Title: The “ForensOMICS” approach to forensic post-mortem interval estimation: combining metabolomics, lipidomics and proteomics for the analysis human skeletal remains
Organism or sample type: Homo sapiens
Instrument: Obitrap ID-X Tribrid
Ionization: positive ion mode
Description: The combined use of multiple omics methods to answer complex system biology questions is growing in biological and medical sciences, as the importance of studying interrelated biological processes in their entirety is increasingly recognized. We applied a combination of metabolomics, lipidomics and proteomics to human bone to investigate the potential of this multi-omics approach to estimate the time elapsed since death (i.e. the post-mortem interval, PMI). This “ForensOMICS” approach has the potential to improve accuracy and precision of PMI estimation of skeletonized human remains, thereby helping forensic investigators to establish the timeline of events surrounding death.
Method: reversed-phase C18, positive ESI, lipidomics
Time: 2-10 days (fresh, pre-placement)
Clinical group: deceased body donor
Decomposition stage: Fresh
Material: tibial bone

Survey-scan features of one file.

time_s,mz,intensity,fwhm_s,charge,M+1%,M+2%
34,642.516,3.8e5,3,-,-,-
35,755.533,1.8e6,5,2,91,-
35,704.512,1.8e6,3,-,-,-
35,688.522,1.6e6,3,1,45,8
35,496.422,1.6e6,3,1,32,-
35,422.385,1.5e6,2,-,-,-
35,777.545,1.5e6,2,-,-,-
35,836.088,1.4e6,2,2,64,-
35,510.438,1.4e6,2,1,25,-
35,857.600,1.2e6,2,2,76,-
35,548.395,1.0e6,2,-,-,-
35,505.391,1.0e6,5,-,-,-
35,800.060,9.9e5,5,-,-,-
35,628.501,9.8e5,5,-,-,-
35,776.574,8.7e5,5,-,-,-
35,734.523,8.6e5,3,-,-,-
35,601.472,8.5e5,2,-,-,-
35,879.613,8.2e5,2,1,37,-
35,822.073,8.1e5,2,-,-,-
35,672.527,7.8e5,5,-,-,-
35,554.464,7.7e5,5,1,48,-
35,483.377,7.1e5,5,-,-,-
35,717.522,6.8e5,2,1,35,-
35,607.096,6.7e5,2,-,-,-
35,747.568,6.7e5,5,-,-,-
35,948.721,6.5e5,5,1,66,-
35,1036.773,6.5e5,3,1,71,19
35,727.026,6.4e5,2,-,-,-
35,904.694,6.3e5,5,-,-,-
35,878.642,6.2e5,5,-,-,-
35,791.594,6.1e5,2,-,-,-
35,1080.799,5.8e5,5,-,-,-
35,843.585,5.7e5,5,2,104,-
35,636.781,5.6e5,2,-,-,-
35,901.626,5.5e5,5,2,104,-
35,510.401,5.5e5,2,-,-,-
35,1168.851,5.4e5,2,1,68,29
35,1124.825,5.4e5,3,1,74,-
35,860.668,5.3e5,5,-,-,-
35,622.106,5.2e5,5,-,-,-
